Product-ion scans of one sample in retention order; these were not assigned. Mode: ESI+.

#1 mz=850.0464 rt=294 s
pic 116.0398 / 12; pic 175.0666 / 16; pic 175.9906 / 13; pic 357.9429 / 14; pic 450.2474 / 14; pic 563.9588 / 14; pic 675.9887 / 17; pic 807.9986 / 100; pic 809.0076 / 23; pic 812.7394 / 15

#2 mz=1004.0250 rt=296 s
pic 239.1240 / 13; pic 410.9045 / 16; pic 428.2346 / 12; pic 518.7840 / 11; pic 527.3446 / 11; pic 660.4875 / 11; pic 676.5933 / 13; pic 922.0048 / 11; pic 943.9895 / 100; pic 945.0427 / 13

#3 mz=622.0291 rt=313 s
pic 186.9615 / 3; pic 245.9381 / 3; pic 248.9782 / 3; pic 287.9489 / 6; pic 393.9707 / 4; pic 455.9856 / 4; pic 477.9892 / 5; pic 540.0014 / 10; pic 558.0231 / 4; pic 622.0290 / 100

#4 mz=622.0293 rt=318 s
pic 227.9266 / 3; pic 245.9385 / 2; pic 274.9311 / 4; pic 287.9496 / 3; pic 393.9748 / 3; pic 455.9892 / 4; pic 475.9945 / 2; pic 477.9866 / 3; pic 540.0033 / 11; pic 622.0300 / 100

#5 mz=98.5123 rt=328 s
pic 77.9984 / 13; pic 79.0180 / 19; pic 87.0044 / 100; pic 93.9518 / 5; pic 96.0071 / 49

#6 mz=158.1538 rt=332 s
pic 102.0967 / 11; pic 121.9875 / 13; pic 158.1520 / 100

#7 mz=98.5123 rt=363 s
pic 76.0173 / 12; pic 78.0000 / 13; pic 85.0221 / 10; pic 85.9880 / 13; pic 96.0090 / 100; pic 97.0089 / 20

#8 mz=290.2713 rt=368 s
pic 99.0450 / 8; pic 119.0913 / 10; pic 186.1576 / 7; pic 230.1674 / 12; pic 242.1079 / 8; pic 242.2487 / 44; pic 258.9896 / 9; pic 268.9921 / 10; pic 273.1322 / 7; pic 290.2716 / 100

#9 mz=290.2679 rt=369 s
pic 90.9761 / 15; pic 138.9919 / 15; pic 169.1266 / 14; pic 198.8580 / 14; pic 211.0781 / 14; pic 235.0916 / 14; pic 246.1353 / 17; pic 263.0533 / 15; pic 269.9909 / 17; pic 290.2715 / 100

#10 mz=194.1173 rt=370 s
pic 135.0440 / 23; pic 137.0906 / 12; pic 146.9964 / 21; pic 151.0172 / 17; pic 151.9487 / 13; pic 152.9546 / 14; pic 165.0119 / 19; pic 170.9869 / 30; pic 177.0104 / 13; pic 194.1194 / 100

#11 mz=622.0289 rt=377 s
pic 204.9740 / 3; pic 227.9283 / 5; pic 246.9237 / 3; pic 311.9471 / 3; pic 393.9676 / 4; pic 455.9886 / 4; pic 475.9973 / 3; pic 540.0065 / 10; pic 558.0150 / 3; pic 622.0305 / 100

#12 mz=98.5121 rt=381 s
pic 87.0028 / 33; pic 88.0062 / 17; pic 96.0086 / 100; pic 96.0389 / 6; pic 97.0094 / 14

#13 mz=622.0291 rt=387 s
pic 267.9388 / 4; pic 269.9360 / 5; pic 274.9372 / 3; pic 287.9497 / 3; pic 331.9545 / 4; pic 455.9868 / 4; pic 477.9778 / 3; pic 540.0059 / 11; pic 558.0187 / 4; pic 622.0288 / 100

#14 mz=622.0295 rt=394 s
pic 204.9715 / 3; pic 227.9280 / 3; pic 229.9192 / 3; pic 331.9616 / 4; pic 413.9774 / 3; pic 455.9880 / 4; pic 477.9888 / 7; pic 540.0126 / 11; pic 558.0132 / 3; pic 622.0305 / 100

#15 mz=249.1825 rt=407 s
pic 124.0914 / 21; pic 125.9863 / 12; pic 131.0035 / 18; pic 142.9992 / 13; pic 143.9608 / 15; pic 188.9515 / 15; pic 212.9999 / 12; pic 224.9618 / 15; pic 229.1082 / 13; pic 249.1839 / 100

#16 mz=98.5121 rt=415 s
pic 77.9976 / 14; pic 87.0040 / 80; pic 88.0206 / 12; pic 95.0114 / 11; pic 96.0106 / 100; pic 96.0587 / 8; pic 97.0008 / 12

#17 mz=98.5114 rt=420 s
pic 81.9607 / 12; pic 87.0039 / 39; pic 87.0342 / 18; pic 88.0048 / 5; pic 96.0092 / 100

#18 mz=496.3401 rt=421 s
pic 104.1081 / 32; pic 184.0710 / 100; pic 213.0893 / 34; pic 222.9642 / 32; pic 228.8416 / 31; pic 238.9400 / 44; pic 251.1591 / 34; pic 260.2114 / 35; pic 444.9333 / 36; pic 469.1985 / 33

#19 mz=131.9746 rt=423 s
pic 80.9930 / 10; pic 86.0980 / 100; pic 87.0968 / 17; pic 98.0174 / 8; pic 108.9948 / 16; pic 113.9634 / 13; pic 131.9728 / 9

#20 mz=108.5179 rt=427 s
pic 87.0043 / 71; pic 96.0084 / 100; pic 96.9999 / 15; pic 99.9362 / 9; pic 105.0150 / 17

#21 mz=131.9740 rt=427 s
pic 86.0960 / 100; pic 90.9033 / 9; pic 110.0153 / 12; pic 113.9648 / 10; pic 114.0518 / 14; pic 127.0515 / 9; pic 131.9738 / 16

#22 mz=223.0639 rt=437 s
pic 84.9583 / 89; pic 109.0617 / 62; pic 123.1150 / 92; pic 151.0793 / 66; pic 159.9723 / 95; pic 162.9399 / 100; pic 177.9597 / 70; pic 178.1234 / 79; pic 207.0357 / 62; pic 209.0192 / 95

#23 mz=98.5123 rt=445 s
pic 77.9984 / 11; pic 86.0067 / 19; pic 87.0036 / 100; pic 88.0208 / 10; pic 89.0013 / 11; pic 96.0125 / 14

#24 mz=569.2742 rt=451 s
pic 159.1207 / 13; pic 248.9615 / 11; pic 283.8641 / 18; pic 293.1131 / 13; pic 296.8818 / 13; pic 363.1028 / 12; pic 466.8622 / 10; pic 502.7758 / 11; pic 557.1579 / 13; pic 569.2687 / 100

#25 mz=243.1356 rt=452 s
pic 98.1026 / 10; pic 141.9639 / 8; pic 158.9957 / 7; pic 160.9336 / 8; pic 160.9787 / 7; pic 167.1497 / 10; pic 207.1781 / 8; pic 219.1363 / 8; pic 229.9833 / 9; pic 243.1346 / 100

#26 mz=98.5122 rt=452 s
pic 87.0052 / 100; pic 96.0034 / 28; pic 97.0109 / 22

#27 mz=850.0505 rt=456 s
pic 139.0147 / 22; pic 184.0743 / 25; pic 240.1419 / 19; pic 322.9382 / 17; pic 688.8445 / 14; pic 755.0647 / 16; pic 805.1506 / 16; pic 807.9997 / 100; pic 841.6935 / 19; pic 844.7950 / 16

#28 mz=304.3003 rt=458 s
pic 91.0567 / 15; pic 121.0277 / 8; pic 142.9709 / 8; pic 205.9810 / 9; pic 212.1908 / 10; pic 212.2400 / 19; pic 251.8808 / 8; pic 267.1168 / 10; pic 268.8519 / 11; pic 304.3030 / 100

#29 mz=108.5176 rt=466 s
pic 87.0042 / 100; pic 91.0538 / 9; pic 95.0141 / 18; pic 96.0084 / 47

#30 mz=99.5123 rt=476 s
pic 76.0181 / 14; pic 77.9986 / 17; pic 79.0192 / 18; pic 83.0487 / 17; pic 87.0028 / 100; pic 88.0029 / 45; pic 89.0140 / 15; pic 96.0079 / 57; pic 97.0092 / 15; pic 97.9579 / 18

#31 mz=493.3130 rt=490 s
pic 124.9877 / 9; pic 184.0711 / 10; pic 200.0217 / 9; pic 228.1900 / 11; pic 345.8875 / 9; pic 412.9996 / 10; pic 491.1987 / 10; pic 491.2553 / 10; pic 491.2899 / 12; pic 493.3132 / 100

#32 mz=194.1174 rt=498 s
pic 135.0416 / 20; pic 136.0506 / 11; pic 136.9410 / 8; pic 144.9585 / 16; pic 151.9383 / 11; pic 169.9653 / 18; pic 170.9451 / 11; pic 170.9881 / 10; pic 191.0222 / 15; pic 194.1152 / 100

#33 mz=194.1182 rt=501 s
pic 89.0599 / 14; pic 123.0417 / 18; pic 127.9445 / 13; pic 132.1020 / 14; pic 135.0423 / 15; pic 149.0594 / 15; pic 152.9811 / 20; pic 172.9765 / 13; pic 178.9827 / 16; pic 194.1153 / 100

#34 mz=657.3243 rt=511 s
pic 121.8678 / 14; pic 140.0704 / 15; pic 197.0739 / 22; pic 206.1026 / 15; pic 215.1055 / 21; pic 225.0735 / 15; pic 316.1610 / 15; pic 352.1110 / 15; pic 598.3130 / 14; pic 657.3264 / 100

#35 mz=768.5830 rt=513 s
pic 97.0630 / 6; pic 125.0013 / 31; pic 184.0726 / 100; pic 185.0824 / 7; pic 547.3739 / 7; pic 646.2897 / 7; pic 655.7371 / 7; pic 688.0941 / 8; pic 764.5576 / 6; pic 768.5824 / 31

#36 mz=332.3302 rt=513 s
pic 91.0531 / 20; pic 97.0982 / 10; pic 113.0521 / 12; pic 123.0801 / 9; pic 171.0647 / 12; pic 240.2654 / 26; pic 242.9611 / 12; pic 274.1849 / 9; pic 310.1628 / 14; pic 332.3343 / 100

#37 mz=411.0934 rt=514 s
pic 86.1007 / 9; pic 155.0094 / 10; pic 162.9453 / 13; pic 221.0834 / 8; pic 313.2811 / 12; pic 337.2039 / 26; pic 363.2144 / 17; pic 371.2425 / 10; pic 380.2750 / 16; pic 411.0966 / 100

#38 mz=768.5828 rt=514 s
pic 125.0018 / 7; pic 162.9478 / 8; pic 183.7992 / 8; pic 184.0744 / 100; pic 184.1745 / 7; pic 255.0543 / 7; pic 530.0330 / 7; pic 586.7773 / 8; pic 615.9057 / 7; pic 768.5912 / 18

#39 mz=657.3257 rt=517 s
pic 157.0864 / 9; pic 211.0947 / 13; pic 287.1342 / 14; pic 316.1675 / 13; pic 329.1735 / 10; pic 348.1510 / 12; pic 393.2743 / 11; pic 580.0009 / 10; pic 583.2546 / 13; pic 657.3295 / 100

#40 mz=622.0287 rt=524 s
pic 208.8644 / 2; pic 217.1187 / 4; pic 227.9294 / 2; pic 245.9323 / 3; pic 246.9221 / 2; pic 393.9609 / 3; pic 477.9862 / 3; pic 540.0054 / 5; pic 585.3356 / 2; pic 622.0279 / 100

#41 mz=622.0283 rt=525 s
pic 225.9329 / 2; pic 245.9413 / 2; pic 269.9391 / 3; pic 289.9424 / 3; pic 308.9380 / 2; pic 331.9534 / 4; pic 455.9872 / 3; pic 540.0060 / 5; pic 558.0149 / 3; pic 622.0298 / 100

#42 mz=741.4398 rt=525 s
pic 125.0008 / 10; pic 184.0745 / 40; pic 199.0955 / 4; pic 205.1094 / 5; pic 403.1957 / 5; pic 419.1845 / 4; pic 486.7181 / 3; pic 516.9874 / 4; pic 737.5134 / 4; pic 741.4401 / 100

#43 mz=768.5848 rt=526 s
pic 86.0958 / 11; pic 125.0010 / 10; pic 166.0599 / 7; pic 170.0943 / 5; pic 184.0728 / 100; pic 202.7978 / 4; pic 248.1553 / 6; pic 469.1813 / 4; pic 625.2150 / 8; pic 768.5938 / 20

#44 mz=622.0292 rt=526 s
pic 184.0763 / 5; pic 227.9236 / 6; pic 245.9400 / 4; pic 269.9329 / 4; pic 287.9450 / 3; pic 290.9241 / 3; pic 477.9840 / 3; pic 540.0130 / 11; pic 558.0100 / 4; pic 622.0306 / 100

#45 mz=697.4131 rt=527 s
pic 86.0957 / 12; pic 125.0011 / 17; pic 138.0581 / 5; pic 184.0736 / 96; pic 339.2624 / 5; pic 677.2212 / 4; pic 697.4189 / 100

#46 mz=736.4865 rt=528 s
pic 179.1078 / 29; pic 184.0744 / 100; pic 233.1885 / 47; pic 240.1396 / 32; pic 277.2088 / 29; pic 296.9554 / 26; pic 315.1393 / 37; pic 669.3291 / 33; pic 734.5640 / 38; pic 736.4807 / 74

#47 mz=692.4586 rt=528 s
pic 93.0797 / 12; pic 105.0568 / 15; pic 133.0875 / 12; pic 135.1114 / 11; pic 184.0767 / 44; pic 239.9185 / 12; pic 332.0330 / 12; pic 564.7441 / 14; pic 574.6604 / 12; pic 692.4597 / 100

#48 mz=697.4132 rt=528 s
pic 107.0829 / 2; pic 124.9972 / 5; pic 162.9506 / 2; pic 175.0724 / 2; pic 184.0726 / 46; pic 315.1416 / 3; pic 356.1578 / 3; pic 379.2117 / 2; pic 694.9155 / 3; pic 697.4110 / 100

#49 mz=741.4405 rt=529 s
pic 125.0015 / 14; pic 184.0746 / 100; pic 185.0743 / 8; pic 186.0803 / 5; pic 227.1216 / 5; pic 306.2967 / 5; pic 494.1556 / 4; pic 667.1906 / 5; pic 737.6270 / 5; pic 741.4410 / 100

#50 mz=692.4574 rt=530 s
pic 125.0019 / 57; pic 165.0878 / 52; pic 184.0764 / 65; pic 188.0000 / 64; pic 228.0956 / 51; pic 271.0924 / 51; pic 309.1918 / 55; pic 452.9422 / 51; pic 539.7635 / 49; pic 692.4558 / 100

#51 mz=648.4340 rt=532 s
pic 165.0946 / 13; pic 185.0773 / 15; pic 265.1758 / 19; pic 277.2202 / 16; pic 485.5928 / 14; pic 559.3892 / 19; pic 597.3125 / 14; pic 602.8522 / 14; pic 611.1782 / 13; pic 648.4306 / 100

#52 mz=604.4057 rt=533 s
pic 97.0691 / 12; pic 118.9915 / 9; pic 121.0633 / 18; pic 133.0788 / 9; pic 135.0828 / 10; pic 184.0765 / 13; pic 233.1924 / 19; pic 303.2238 / 10; pic 550.8011 / 12; pic 604.4092 / 100

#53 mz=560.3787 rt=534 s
pic 89.0587 / 13; pic 121.0677 / 21; pic 133.0857 / 22; pic 177.1145 / 38; pic 221.1137 / 13; pic 221.1365 / 14; pic 255.1595 / 15; pic 278.2172 / 14; pic 515.3522 / 25; pic 560.3773 / 100

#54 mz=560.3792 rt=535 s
pic 121.0693 / 26; pic 133.0895 / 19; pic 175.0417 / 16; pic 204.8914 / 16; pic 206.1086 / 24; pic 233.1860 / 26; pic 417.0937 / 17; pic 515.3544 / 17; pic 558.0245 / 20; pic 560.3769 / 100

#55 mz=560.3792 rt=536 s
pic 133.0900 / 33; pic 165.0873 / 47; pic 166.1027 / 28; pic 171.0467 / 29; pic 446.7924 / 23; pic 463.3467 / 25; pic 481.2632 / 26; pic 490.7728 / 31; pic 540.0074 / 28; pic 560.3799 / 100

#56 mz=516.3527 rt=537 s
pic 80.9496 / 26; pic 155.0327 / 26; pic 211.0100 / 23; pic 238.9193 / 21; pic 309.2098 / 21; pic 359.2109 / 46; pic 373.7173 / 24; pic 453.6563 / 23; pic 461.7509 / 23; pic 516.3557 / 100

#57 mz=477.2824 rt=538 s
pic 76.0787 / 4; pic 83.0879 / 5; pic 99.0461 / 4; pic 120.9937 / 4; pic 123.0440 / 6; pic 162.9463 / 9; pic 195.1007 / 4; pic 365.1578 / 5; pic 419.2364 / 5; pic 477.2818 / 100

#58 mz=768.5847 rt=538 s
pic 124.9988 / 6; pic 184.0724 / 100; pic 185.0754 / 8; pic 442.8711 / 5; pic 768.5851 / 18

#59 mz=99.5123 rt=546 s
pic 78.9997 / 17; pic 87.0043 / 13; pic 88.0051 / 82; pic 92.9473 / 9; pic 96.0072 / 14; pic 97.0093 / 100; pic 98.0036 / 24

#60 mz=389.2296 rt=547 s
pic 99.0796 / 11; pic 109.0968 / 10; pic 115.0751 / 12; pic 156.0037 / 11; pic 184.0746 / 24; pic 353.9932 / 10; pic 371.2627 / 20; pic 371.7607 / 10; pic 380.2665 / 10; pic 389.2269 / 100

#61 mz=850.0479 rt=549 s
pic 113.0575 / 12; pic 124.9997 / 17; pic 184.0743 / 60; pic 359.9410 / 12; pic 585.9053 / 14; pic 631.7581 / 13; pic 808.0040 / 100; pic 809.0035 / 22; pic 836.5972 / 14; pic 850.0377 / 28

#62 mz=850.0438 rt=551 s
pic 125.0013 / 11; pic 127.9791 / 11; pic 184.0748 / 46; pic 198.9863 / 14; pic 561.3605 / 11; pic 807.9965 / 100; pic 808.9866 / 24; pic 834.6198 / 13; pic 847.1053 / 11; pic 850.0441 / 27

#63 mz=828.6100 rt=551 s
pic 124.9993 / 7; pic 184.0733 / 100; pic 185.0783 / 5; pic 808.5861 / 9; pic 810.6011 / 20; pic 811.6126 / 10; pic 826.5943 / 5; pic 828.6110 / 6

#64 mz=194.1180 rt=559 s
pic 97.9909 / 15; pic 118.9638 / 17; pic 135.0473 / 19; pic 136.0459 / 8; pic 138.9899 / 6; pic 149.0905 / 4; pic 179.0378 / 14; pic 194.1202 / 100

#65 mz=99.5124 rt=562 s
pic 78.9987 / 12; pic 88.0230 / 14; pic 89.0022 / 35; pic 97.0103 / 100; pic 97.1156 / 6; pic 98.0036 / 19

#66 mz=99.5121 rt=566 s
pic 78.9999 / 7; pic 79.9982 / 12; pic 83.9973 / 4; pic 87.0056 / 25; pic 88.0037 / 31; pic 89.0010 / 30; pic 96.0102 / 11; pic 97.0103 / 100; pic 98.0069 / 54

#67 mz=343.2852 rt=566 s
pic 86.0969 / 16; pic 111.1156 / 15; pic 131.0833 / 15; pic 184.0504 / 17; pic 184.0710 / 100; pic 236.2375 / 16; pic 262.7954 / 21; pic 264.2684 / 41; pic 265.2773 / 21; pic 312.3658 / 21

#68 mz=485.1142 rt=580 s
pic 97.0668 / 19; pic 158.0112 / 17; pic 184.0722 / 35; pic 217.0270 / 15; pic 252.9269 / 15; pic 282.2963 / 17; pic 327.1028 / 15; pic 356.8078 / 17; pic 388.1159 / 17; pic 485.1091 / 100

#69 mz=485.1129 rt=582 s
pic 115.9622 / 6; pic 155.0109 / 8; pic 229.0164 / 7; pic 284.9004 / 7; pic 321.0800 / 7; pic 425.2249 / 7; pic 433.7111 / 8; pic 439.7167 / 7; pic 473.7323 / 7; pic 485.1159 / 100

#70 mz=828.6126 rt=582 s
pic 124.9986 / 6; pic 184.0740 / 100; pic 185.0748 / 4; pic 808.5781 / 6; pic 810.6027 / 11; pic 811.6069 / 10; pic 828.6082 / 4

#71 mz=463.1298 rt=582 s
pic 184.0734 / 21; pic 207.0303 / 24; pic 218.9628 / 21; pic 223.0633 / 100; pic 225.0455 / 70; pic 226.0471 / 22; pic 283.0335 / 22; pic 297.0817 / 40; pic 299.0647 / 59; pic 300.0654 / 43

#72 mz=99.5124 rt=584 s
pic 78.9994 / 17; pic 88.0030 / 32; pic 89.0020 / 7; pic 90.0020 / 8; pic 96.0087 / 17; pic 97.0106 / 100; pic 98.0029 / 15

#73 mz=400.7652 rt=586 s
pic 86.0974 / 29; pic 121.1028 / 18; pic 161.0223 / 17; pic 184.0720 / 100; pic 250.2495 / 21; pic 252.1134 / 18; pic 322.9724 / 18; pic 372.2632 / 18; pic 389.2625 / 39; pic 389.7556 / 17

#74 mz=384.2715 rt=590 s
pic 139.0325 / 17; pic 144.0161 / 12; pic 162.9493 / 14; pic 195.1255 / 15; pic 199.1339 / 12; pic 229.0123 / 12; pic 233.9049 / 18; pic 341.1597 / 14; pic 359.2393 / 15; pic 384.2759 / 100

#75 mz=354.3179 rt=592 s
pic 93.0690 / 6; pic 124.9997 / 15; pic 184.0752 / 100; pic 203.1491 / 7; pic 236.2391 / 7; pic 262.2556 / 8; pic 264.2709 / 45; pic 295.2927 / 6; pic 331.2967 / 14; pic 354.3150 / 8

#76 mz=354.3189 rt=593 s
pic 86.1015 / 12; pic 124.9993 / 36; pic 184.0725 / 100; pic 185.0751 / 19; pic 262.2505 / 16; pic 264.2715 / 49; pic 293.2698 / 9; pic 294.1324 / 8; pic 313.2909 / 8; pic 331.3085 / 25

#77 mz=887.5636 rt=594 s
pic 184.0734 / 41; pic 511.2018 / 12; pic 544.4997 / 11; pic 625.5223 / 17; pic 627.5409 / 100; pic 628.5441 / 56; pic 629.5532 / 33; pic 630.5495 / 18; pic 884.7878 / 15; pic 885.5363 / 25

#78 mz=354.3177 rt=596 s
pic 159.1211 / 12; pic 184.0752 / 100; pic 230.1493 / 9; pic 236.2430 / 17; pic 262.2531 / 11; pic 263.1212 / 11; pic 264.2696 / 72; pic 265.2683 / 29; pic 313.2793 / 10; pic 331.3034 / 35

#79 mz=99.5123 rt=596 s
pic 79.0000 / 28; pic 87.0057 / 5; pic 88.0040 / 24; pic 89.0016 / 7; pic 97.0087 / 100; pic 98.0057 / 10

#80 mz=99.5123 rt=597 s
pic 78.9988 / 69; pic 83.0834 / 5; pic 84.9483 / 14; pic 87.9883 / 21; pic 88.0049 / 66; pic 97.0085 / 100; pic 98.0095 / 42

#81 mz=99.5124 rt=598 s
pic 78.9997 / 15; pic 87.0054 / 25; pic 88.0017 / 33; pic 97.0092 / 100; pic 98.0066 / 19

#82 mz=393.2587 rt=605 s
pic 79.0229 / 12; pic 169.9637 / 14; pic 184.0758 / 100; pic 251.1132 / 13; pic 260.2481 / 14; pic 264.2743 / 18; pic 336.2032 / 12; pic 371.2582 / 14; pic 391.3315 / 15; pic 393.2560 / 30

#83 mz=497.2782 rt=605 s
pic 184.0745 / 21; pic 209.1138 / 14; pic 251.9446 / 14; pic 290.1071 / 18; pic 315.2147 / 13; pic 422.7956 / 16; pic 427.2220 / 20; pic 432.8201 / 15; pic 495.2469 / 15; pic 497.2761 / 100

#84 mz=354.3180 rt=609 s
pic 117.0725 / 22; pic 124.0870 / 12; pic 131.0892 / 14; pic 166.0600 / 14; pic 184.0742 / 100; pic 264.2638 / 26; pic 265.2764 / 12; pic 284.2943 / 16; pic 313.2827 / 27; pic 331.3005 / 19

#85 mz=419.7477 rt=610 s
pic 86.0998 / 48; pic 97.0624 / 30; pic 158.9785 / 35; pic 163.0128 / 30; pic 184.0736 / 100; pic 219.0040 / 35; pic 337.1657 / 37; pic 339.1647 / 44; pic 384.2537 / 33; pic 391.7435 / 31

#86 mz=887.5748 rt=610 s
pic 124.9986 / 26; pic 147.1199 / 21; pic 184.0770 / 35; pic 341.3061 / 22; pic 342.3083 / 27; pic 395.3115 / 23; pic 627.5359 / 100; pic 628.5375 / 62; pic 630.5503 / 44; pic 883.4789 / 19

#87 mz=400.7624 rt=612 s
pic 93.0694 / 16; pic 152.9784 / 19; pic 184.0717 / 100; pic 244.0819 / 17; pic 294.1635 / 21; pic 339.2270 / 17; pic 371.2407 / 25; pic 380.2547 / 25; pic 381.2512 / 16; pic 389.7636 / 28

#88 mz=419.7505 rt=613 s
pic 86.1003 / 24; pic 140.9935 / 31; pic 141.9880 / 30; pic 142.9784 / 42; pic 168.0089 / 29; pic 184.0718 / 100; pic 198.9589 / 32; pic 252.1443 / 34; pic 340.1633 / 26; pic 389.2092 / 26

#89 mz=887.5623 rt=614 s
pic 95.0836 / 25; pic 184.0740 / 53; pic 341.3073 / 78; pic 343.3141 / 24; pic 488.2344 / 19; pic 502.3208 / 21; pic 627.5290 / 100; pic 628.5438 / 37; pic 629.5422 / 53; pic 630.5526 / 30

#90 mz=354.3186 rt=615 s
pic 85.1048 / 7; pic 95.0103 / 7; pic 97.0471 / 7; pic 184.0734 / 100; pic 185.0807 / 7; pic 262.2572 / 8; pic 264.2705 / 25; pic 265.2759 / 14; pic 331.3005 / 34; pic 332.0584 / 7

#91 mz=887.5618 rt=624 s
pic 131.0832 / 16; pic 184.0737 / 78; pic 341.3049 / 55; pic 342.3054 / 25; pic 625.5212 / 33; pic 626.5264 / 30; pic 627.5331 / 100; pic 628.5382 / 38; pic 630.5604 / 24; pic 885.5577 / 25

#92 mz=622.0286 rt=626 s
pic 186.9774 / 3; pic 227.9311 / 7; pic 269.9323 / 4; pic 289.9414 / 5; pic 393.9783 / 7; pic 457.9735 / 5; pic 475.9786 / 4; pic 477.9803 / 4; pic 540.0052 / 20; pic 622.0316 / 100

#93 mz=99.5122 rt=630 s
pic 78.9983 / 19; pic 80.0000 / 13; pic 83.9967 / 7; pic 88.0037 / 32; pic 89.0030 / 20; pic 93.0035 / 6; pic 96.9853 / 7; pic 97.0101 / 100; pic 98.0089 / 34

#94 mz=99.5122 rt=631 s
pic 79.0002 / 23; pic 83.9945 / 7; pic 88.0036 / 53; pic 89.0020 / 23; pic 92.9546 / 7; pic 97.0100 / 100; pic 97.0443 / 10; pic 98.0062 / 48

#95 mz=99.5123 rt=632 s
pic 78.9994 / 6; pic 87.0075 / 5; pic 88.0041 / 53; pic 89.0016 / 13; pic 97.0092 / 100; pic 98.0050 / 27

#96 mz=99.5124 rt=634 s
pic 78.9991 / 58; pic 79.9970 / 18; pic 88.0045 / 60; pic 89.0024 / 10; pic 93.0026 / 9; pic 97.0096 / 100; pic 97.1081 / 8; pic 98.0054 / 7

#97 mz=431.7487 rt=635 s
pic 86.0945 / 32; pic 140.9849 / 35; pic 184.0721 / 100; pic 189.0017 / 28; pic 190.0103 / 31; pic 258.1140 / 47; pic 264.2679 / 36; pic 285.1270 / 30; pic 382.1682 / 70; pic 399.7647 / 30

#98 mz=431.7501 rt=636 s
pic 125.0012 / 38; pic 167.0573 / 16; pic 184.0724 / 100; pic 190.9984 / 19; pic 211.0246 / 20; pic 239.9754 / 17; pic 264.2656 / 24; pic 300.1512 / 18; pic 391.2299 / 18; pic 397.7639 / 20

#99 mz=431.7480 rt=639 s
pic 86.0965 / 46; pic 124.9953 / 20; pic 150.9811 / 20; pic 174.9852 / 18; pic 184.0731 / 100; pic 193.0007 / 19; pic 215.0229 / 21; pic 277.0736 / 22; pic 340.2109 / 19; pic 382.1746 / 35

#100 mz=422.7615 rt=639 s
pic 86.0953 / 34; pic 154.9964 / 26; pic 172.9893 / 33; pic 184.0749 / 73; pic 187.0074 / 33; pic 227.0563 / 25; pic 337.1702 / 60; pic 367.1991 / 100; pic 368.2033 / 34; pic 390.2642 / 42

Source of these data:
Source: Homo sapiens
Acquired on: maXis 4G
Preparation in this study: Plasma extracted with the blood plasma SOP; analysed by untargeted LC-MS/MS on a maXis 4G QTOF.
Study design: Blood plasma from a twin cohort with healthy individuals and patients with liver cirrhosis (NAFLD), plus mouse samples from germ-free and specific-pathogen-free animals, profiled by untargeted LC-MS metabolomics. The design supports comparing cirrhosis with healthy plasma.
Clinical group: healthy
Material: blood plasma
Project: Nobel twin study blood plasma
MassIVE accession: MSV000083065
